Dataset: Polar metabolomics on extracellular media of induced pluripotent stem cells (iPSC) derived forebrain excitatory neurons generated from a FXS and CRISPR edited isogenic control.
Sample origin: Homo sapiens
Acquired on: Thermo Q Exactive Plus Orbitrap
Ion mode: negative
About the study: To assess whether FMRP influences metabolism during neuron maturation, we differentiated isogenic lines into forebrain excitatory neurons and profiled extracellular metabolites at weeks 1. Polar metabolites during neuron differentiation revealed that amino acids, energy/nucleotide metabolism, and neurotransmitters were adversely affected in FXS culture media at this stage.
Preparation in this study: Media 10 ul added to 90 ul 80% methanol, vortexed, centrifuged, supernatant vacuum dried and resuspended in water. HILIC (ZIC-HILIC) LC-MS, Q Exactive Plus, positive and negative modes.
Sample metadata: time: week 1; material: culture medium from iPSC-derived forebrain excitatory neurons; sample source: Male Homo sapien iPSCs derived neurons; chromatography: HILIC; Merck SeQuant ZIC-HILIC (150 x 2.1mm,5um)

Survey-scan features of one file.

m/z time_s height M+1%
156.942 557 1.1e5 -
180.957 557 7.4e4 -
296.038 557 7.3e4 -
148.961 557 6.1e4 -
222.915 557 5.4e4 -
140.965 557 5.2e4 -
210.019 557 4.3e4 -
250.012 557 3.6e4 -
174.954 557 3.3e4 -
76.990 559 3.0e4 -
159.030 560 9.7e4 -
147.030 560 8.4e4 -
165.077 560 7.9e4 -
143.035 560 7.8e4 -
170.046 560 6.9e4 -
176.082 560 6.4e4 -
188.093 560 6.1e4 -
172.051 560 6.0e4 -
201.089 560 5.9e4 -
269.116 560 5.8e4 -
172.070 560 5.6e4 -
144.019 560 4.7e4 -
174.041 560 4.7e4 -
113.043 560 4.4e4 -
149.035 560 4.3e4 -
149.054 560 4.2e4 -
95.060 560 4.1e4 -
211.999 560 3.7e4 -
207.088 560 3.5e4 -
227.068 560 3.5e4 -
229.073 560 3.2e4 -
231.089 560 3.1e4 -
468.130 562 3.5e4 -
103.002 565 2.6e5 -
392.132 565 1.8e5 18
158.126 565 4.1e4 -
94.992 565 3.8e4 -
370.087 565 7.7e4 16
278.013 566 1.5e5 5
71.012 566 1.3e5 -
260.999 566 4.4e4 -
162.055 566 3.1e4 -
136.050 568 2.5e5 -
108.032 568 4.0e4 -
215.068 568 3.8e4 -
220.083 568 3.6e4 -
112.984 568 3.4e4 -
241.012 568 3.3e4 -
406.903 568 3.2e4 18
147.030 569 6.3e4 -
135.019 569 3.5e4 -
477.024 569 2.9e4 -
239.016 570 2.7e5 10
193.024 570 2.1e5 -
74.992 570 1.4e5 -
321.094 570 1.2e5 18
247.031 570 8.6e4 -
120.011 570 5.7e4 -
217.072 570 5.3e4 -
455.042 570 5.1e4 -
256.031 570 4.1e4 -
268.985 570 3.8e4 -
122.071 570 3.0e4 -
74.023 572 2.6e5 -
117.074 572 1.4e5 -
130.929 572 3.9e4 -
193.044 573 2.2e5 -
121.028 573 2.1e5 -
98.035 573 4.5e4 -
115.014 573 3.6e4 -
115.050 573 3.2e4 -
193.059 575 6.8e4 -
103.998 576 6.8e4 -
140.071 576 3.2e4 -
117.020 578 1.1e5 -
193.020 578 9.3e4 -
193.052 578 6.2e4 -
197.082 578 5.5e4 -
117.045 578 4.0e4 -
147.055 578 3.8e4 -
104.006 578 3.5e4 -
256.084 578 3.1e4 -
94.971 578 2.9e4 -
292.961 579 1.2e5 -
145.013 579 9.3e4 -
211.045 579 4.1e4 -
307.151 579 1.1e5 25
73.028 581 2.0e5 -
176.027 581 1.4e5 -
835.094 581 1.1e5 -
193.119 581 1.0e5 -
296.013 581 6.2e4 -
389.083 581 5.7e4 -
842.113 581 5.1e4 -
638.040 581 4.8e4 -
158.017 581 3.8e4 -
219.031 581 3.7e4 -
86.031 581 3.5e4 -
122.035 582 2.7e5 -
114.027 582 2.5e5 -
